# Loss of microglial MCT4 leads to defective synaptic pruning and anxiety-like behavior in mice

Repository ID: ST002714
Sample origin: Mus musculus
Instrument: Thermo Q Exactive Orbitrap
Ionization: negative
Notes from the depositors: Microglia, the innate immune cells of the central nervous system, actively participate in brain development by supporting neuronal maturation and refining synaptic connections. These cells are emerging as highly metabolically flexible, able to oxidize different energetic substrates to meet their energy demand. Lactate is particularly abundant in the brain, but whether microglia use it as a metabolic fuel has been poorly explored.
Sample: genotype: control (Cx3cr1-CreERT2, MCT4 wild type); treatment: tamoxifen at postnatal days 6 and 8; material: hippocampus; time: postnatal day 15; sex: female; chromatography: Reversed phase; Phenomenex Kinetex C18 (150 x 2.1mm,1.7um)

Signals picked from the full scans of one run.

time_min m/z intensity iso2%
0.70 145.013 5.2e5 -
0.70 148.042 4.8e5 -
0.70 242.078 4.1e5 -
0.70 121.028 3.5e5 -
0.70 365.036 3.4e5 -
0.70 270.986 3.2e5 -
0.70 219.014 2.5e5 -
0.70 392.088 2.3e5 -
0.70 383.046 2.2e5 -
0.70 322.089 2.1e5 -
0.70 101.023 1.9e5 -
0.70 368.076 1.4e5 -
0.70 237.025 1.3e5 -
0.70 282.084 1.3e5 -
0.70 398.142 1.3e5 -
0.70 190.053 1.3e5 -
0.70 288.996 1.1e5 -
0.70 73.028 1.1e5 -
0.70 131.070 1.1e5 -
0.70 303.083 1.0e5 -
0.71 130.086 1.3e6 -
0.71 146.045 1.0e6 -
0.71 75.007 3.4e5 -
0.71 205.034 2.4e5 -
0.71 161.099 1.8e5 -
0.71 94.979 6.8e5 -
0.73 90.970 2.3e5 -
0.73 174.991 2.0e5 -
0.73 132.981 1.8e5 -
0.73 104.985 1.1e5 -
0.74 141.015 1.0e6 -
0.74 152.043 1.7e5 -
0.74 202.987 1.2e5 -
0.74 168.027 1.1e5 -
0.74 290.945 1.1e5 -
0.74 167.043 1.0e5 -
0.74 162.959 5.1e5 -
0.74 244.905 3.6e5 -
0.74 100.984 3.4e5 -
0.74 204.913 3.4e5 -
0.74 178.933 3.3e5 -
0.74 188.938 2.6e5 -
0.74 228.931 2.4e5 -
0.74 204.970 2.3e5 -
0.74 122.966 1.5e5 -
0.74 182.930 1.0e5 -
0.75 145.097 5.3e5 -
0.75 160.948 2.5e5 -
0.75 116.958 2.4e5 -
0.75 220.887 2.4e5 -
0.75 220.944 2.2e5 -
0.75 206.928 1.8e5 -
0.75 190.954 1.7e5 -
0.75 260.880 1.6e5 -
0.75 180.951 1.5e5 -
0.76 84.989 4.4e5 -
0.76 113.021 3.0e5 -
0.76 248.939 2.4e5 -
0.76 166.993 1.7e5 -
0.76 246.981 1.6e5 -
0.76 232.965 1.3e5 -
0.77 99.005 1.3e6 -
0.77 112.984 9.3e5 -
0.77 262.955 2.8e5 7
0.77 128.979 1.9e5 -
0.77 181.008 4.1e5 -
0.77 142.995 2.2e5 -
0.77 360.932 1.4e5 15
0.77 263.012 1.3e5 -
0.77 346.916 1.2e5 -
0.77 344.958 1.2e5 -
0.77 264.971 1.1e5 -
0.78 141.016 1.4e7 1
0.78 127.000 5.2e6 2
0.78 223.019 7.1e5 -
0.78 196.983 2.6e5 -
0.78 209.004 2.6e5 -
0.78 278.986 2.2e5 -
0.78 291.007 1.6e5 -
0.78 360.989 1.5e5 -
0.78 362.948 1.2e5 -
0.79 320.997 6.5e5 6
0.79 238.993 5.6e5 7
0.79 336.971 5.2e5 14
0.79 418.974 3.6e5 13
0.79 305.023 2.9e5 -
0.79 306.981 2.8e5 7
0.79 322.955 2.4e5 -
0.79 403.000 2.3e5 6
0.79 376.963 2.3e5 14
0.79 404.958 2.2e5 12
0.79 224.978 2.2e5 -
0.79 388.984 1.5e5 -
0.79 500.977 1.3e5 -
0.79 516.951 1.3e5 22
0.79 474.940 1.2e5 -
0.79 434.948 2.4e5 20
0.81 156.990 7.9e6 7
0.81 352.945 2.8e5 23
0.81 294.960 2.1e5 -
0.81 254.968 2.0e5 16
0.81 392.937 1.7e5 22
0.81 420.932 1.5e5 23
0.81 338.929 1.4e5 -
0.81 142.974 2.6e6 8
0.81 128.958 7.7e5 6
0.81 114.979 6.4e5 7
0.81 158.969 4.8e5 6
0.81 278.929 2.2e5 -
0.81 294.903 1.2e5 -
0.81 173.103 1.2e5 -
0.81 378.922 1.1e5 -
0.81 376.906 1.1e5 -
0.81 362.890 1.1e5 -
0.82 144.953 3.7e5 -
0.82 264.913 1.8e5 -
0.83 135.030 5.8e5 -
0.83 100.963 3.2e5 -
0.83 222.902 1.2e5 -
0.84 160.948 2.5e5 -
0.84 243.062 1.1e5 -
0.85 130.086 5.7e5 -
0.85 116.958 3.6e5 -
0.85 220.887 2.4e5 -
0.85 236.861 2.0e5 -
0.86 100.984 1.2e5 -
0.91 140.010 2.5e5 -
0.96 94.979 8.4e5 -
0.96 132.981 1.8e5 -
0.96 90.970 1.7e5 -
0.97 267.073 9.6e5 1
1.01 116.927 9.1e5 -
1.01 83.023 6.4e5 -
1.01 134.893 1.4e5 -
1.01 194.905 1.3e5 -
1.05 94.979 7.7e5 -
1.06 109.039 1.3e5 -
1.08 118.965 1.5e5 -
1.09 116.927 9.6e5 -
1.09 94.979 8.2e5 -
1.09 83.023 7.0e5 -
1.09 160.976 3.4e5 -
1.09 68.013 2.0e5 -
1.09 115.050 1.1e5 -
1.09 98.023 1.1e5 -
1.09 86.023 1.0e5 -
1.11 94.979 5.8e5 -
1.12 132.981 1.5e5 -
1.12 116.927 9.3e5 -
1.17 83.023 6.6e5 -
1.18 132.981 1.4e5 -
1.20 164.070 3.0e5 -
1.23 83.023 6.5e5 -
1.36 201.025 4.7e5 2
1.36 187.009 3.8e5 -
1.36 174.991 2.9e5 -
1.36 172.993 2.1e5 -
1.36 159.014 1.1e5 10
1.36 144.998 1.1e5 -
1.41 160.976 3.4e5 -
1.41 132.981 1.5e5 -
1.42 103.013 1.0e5 -
1.47 83.023 6.1e5 -
1.54 94.979 6.5e5 -
1.56 132.981 1.2e5 -
1.63 83.024 5.2e5 -
1.63 146.960 2.7e5 -
1.69 134.046 1.8e5 -
1.70 106.040 2.2e5 -
1.71 203.082 7.4e5 -
1.71 213.963 7.2e5 -
1.72 168.988 6.2e5 -
1.72 212.978 2.5e5 -
1.72 213.015 2.2e5 -
1.73 221.081 1.4e5 -
1.75 115.075 3.9e5 -
1.75 149.060 2.1e5 -
1.75 171.102 2.0e5 -
1.76 248.079 1.3e6 -
1.76 497.167 1.0e5 -
1.76 249.077 1.0e5 -
1.77 116.927 1.2e6 -
1.77 161.099 4.4e5 -
1.77 127.000 4.3e5 -
1.77 112.984 3.7e5 -
1.77 117.927 1.7e5 -
1.77 277.051 1.3e5 -
1.77 255.087 1.1e5 -
1.77 275.054 3.2e5 -
1.79 234.975 3.1e6 37
1.79 217.002 2.8e6 1
1.79 235.973 2.7e6 1
1.79 202.987 2.1e6 1
1.79 188.971 1.2e6 1
1.79 174.954 9.5e5 22
1.79 177.967 9.5e5 -
1.79 221.957 8.2e5 -
1.79 299.044 7.2e5 -
1.79 220.960 7.1e5 40
1.79 426.967 4.7e5 -
1.79 342.000 3.1e5 -
1.79 355.018 2.9e5 -
1.79 163.951 2.7e5 -
1.79 207.942 2.6e5 -
1.79 301.095 2.3e5 -
1.79 341.002 2.3e5 -
1.79 206.944 2.1e5 -
1.79 160.938 2.1e5 -
1.79 238.969 1.6e5 23
1.79 176.969 1.5e5 -
1.79 342.998 1.2e5 -
1.79 300.043 1.1e5 -
1.80 356.016 2.3e5 -
1.81 673.410 4.4e5 -
1.81 659.394 2.6e5 -
1.81 357.013 1.3e5 26
1.81 121.028 3.1e5 -
1.81 242.175 1.3e5 -
1.82 221.067 5.0e5 6
1.82 338.060 1.8e5 -
1.83 239.077 1.1e7 7
1.83 299.098 3.8e6 2
1.83 285.083 3.4e6 6
1.83 443.141 1.8e5 16
1.83 324.044 1.2e5 -
1.85 222.120 1.2e5 -
1.86 165.040 2.0e5 -
1.86 297.153 1.4e6 4
1.86 265.148 1.4e6 4
1.87 129.091 1.7e5 -
1.88 207.105 1.1e6 3
1.88 144.044 1.1e5 -
1.88 221.121 7.0e6 3
1.88 311.168 4.3e6 4
1.88 237.098 1.9e5 -
1.88 123.901 1.2e5 -
1.88 283.104 1.1e5 -
1.89 309.174 2.6e5 -
1.91 325.184 2.4e6 4
1.92 293.177 9.5e5 -
1.93 339.199 1.9e6 4
1.96 158.060 1.3e5 -
1.96 840.576 1.3e5 14
1.97 143.106 2.5e5 -
1.98 351.203 3.6e5 -
1.99 365.164 1.8e5 9
2.03 239.059 2.7e5 -
2.06 83.023 1.4e5 -
2.07 157.122 3.9e5 -
2.12 106.040 8.1e5 -
2.14 171.138 1.9e5 -
2.19 305.197 3.4e5 -
2.19 366.221 1.1e5 -
2.21 365.218 5.4e5 -
2.21 467.286 3.3e5 7
2.22 453.271 1.2e5 -
2.25 165.040 1.3e5 -
2.27 131.035 2.5e5 -
2.27 120.019 1.5e5 -
2.27 122.035 1.5e5 -
2.27 124.014 1.4e5 -
2.27 99.018 1.3e5 -
2.28 92.024 2.2e5 -
2.28 90.008 2.1e5 -
2.28 108.019 1.4e5 -
2.28 93.008 1.4e5 -
2.29 205.159 4.9e5 -
2.32 106.039 2.5e6 -
2.32 199.169 3.2e5 -
2.32 147.030 1.6e5 4
2.36 134.893 3.2e5 -
2.36 443.242 1.9e5 39
2.36 106.040 2.2e6 -
2.38 106.039 1.6e6 -
2.41 375.293 1.5e6 3
2.45 327.233 2.8e6 3
2.45 657.528 1.3e5 -
2.50 83.023 3.8e5 -
2.50 92.024 2.4e5 -
2.50 90.008 2.4e5 -
2.50 108.019 1.5e5 -
2.50 93.008 1.4e5 -
2.50 99.018 1.1e5 -
2.50 91.029 1.1e5 -
2.50 120.019 1.4e5 -
2.50 122.035 1.4e5 -
2.54 141.019 1.3e5 -
2.54 303.232 9.2e6 2
2.54 633.528 3.8e5 11
2.54 134.893 3.0e5 -
2.54 339.209 1.6e5 -
2.55 227.201 1.1e6 -
2.57 885.549 1.5e5 17
2.58 106.039 2.1e6 -
2.59 253.217 9.1e5 1
2.62 90.008 1.7e5 -
2.64 279.233 1.2e6 -
2.64 329.248 2.4e5 -
2.66 241.217 1.5e5 -
2.67 389.309 7.3e6 3
2.71 305.248 3.8e5 -
2.71 241.217 3.0e5 -
2.73 116.927 1.3e6 -
2.73 117.927 2.0e5 -
2.78 305.248 2.7e5 -
2.79 331.264 3.6e5 -
2.89 99.018 1.3e5 -
2.90 106.039 3.0e6 -
2.90 255.232 1.4e7 1
2.90 116.927 1.8e6 -
2.90 585.528 1.1e6 8
2.90 365.264 9.0e5 34
2.90 134.893 2.8e5 -
2.90 117.927 2.6e5 -
2.90 351.220 2.2e5 -
2.90 417.340 1.4e5 -
2.94 281.248 5.4e6 2
2.94 611.543 3.6e5 10
2.96 108.019 1.4e5 -
2.96 93.008 1.3e5 -
2.98 106.039 3.4e6 -
2.98 92.024 2.6e5 -
2.98 90.008 2.5e5 -
2.98 122.034 1.6e5 -
2.99 307.264 1.1e5 -
3.05 269.248 1.1e5 -
3.13 269.248 1.1e5 -
3.16 83.023 6.8e5 -
3.17 106.039 4.1e6 -
3.17 107.035 4.4e5 -
3.20 106.039 5.1e6 -
3.20 107.035 5.3e5 -
3.20 133.051 2.5e5 -
3.25 141.019 1.5e5 -
3.29 106.039 5.9e6 -
3.29 133.051 2.7e5 -
3.29 120.055 2.2e5 -
3.29 132.055 2.1e5 9
3.29 109.039 1.5e5 -
3.29 147.066 1.1e5 -
3.29 172.062 1.1e5 -
3.33 83.023 9.0e5 -
3.33 107.035 6.3e5 -
3.33 131.035 5.2e5 -
3.33 92.024 4.3e5 2
3.33 90.008 4.0e5 -
3.33 145.051 3.6e5 -
3.33 130.040 3.0e5 -
3.33 122.034 2.6e5 -
3.33 147.030 2.3e5 4
3.33 120.019 2.3e5 -
3.33 93.008 2.1e5 -
3.33 91.029 2.0e5 -
3.33 108.019 1.9e5 -
3.33 157.051 1.9e5 -
3.33 121.050 1.9e5 -
3.33 116.024 1.8e5 -
3.33 118.040 1.8e5 8
3.33 99.018 1.7e5 -
3.33 124.014 1.6e5 -
3.33 134.035 1.5e5 -
3.33 117.019 1.4e5 -
3.33 104.024 1.2e5 -
3.33 124.050 1.2e5 -
3.33 118.003 1.1e5 -
3.33 65.013 1.1e5 -
3.36 106.039 4.6e6 -
3.41 116.927 1.5e6 -
3.43 283.264 3.4e6 2
3.43 613.559 1.5e5 11
3.54 533.406 4.1e5 -
3.54 509.361 3.4e5 35
3.54 265.148 1.3e5 -
3.54 311.168 1.2e5 -
3.54 677.549 1.1e5 42
3.59 106.039 4.6e6 -
3.59 83.023 6.8e5 -
3.59 108.019 2.1e5 -
3.59 93.008 2.0e5 -
3.59 116.024 1.6e5 -
3.59 141.019 1.4e5 -
3.59 117.019 1.3e5 -
3.59 118.003 1.1e5 -
3.70 365.218 1.4e5 6
3.70 701.594 1.1e5 -
3.74 375.293 3.0e5 3
3.74 135.944 1.2e5 -
3.75 128.034 3.5e5 -
3.76 132.867 3.7e5 -
3.76 840.575 3.5e5 15
3.76 134.864 3.0e5 -
3.76 88.002 2.4e5 -
3.76 173.081 2.2e5 -
3.76 145.049 2.2e5 -
3.76 135.030 1.8e5 -
3.76 134.046 1.3e5 -
3.76 519.390 1.3e5 -
3.76 169.833 1.2e5 -
3.76 866.590 1.2e5 17
3.77 116.927 6.6e6 -
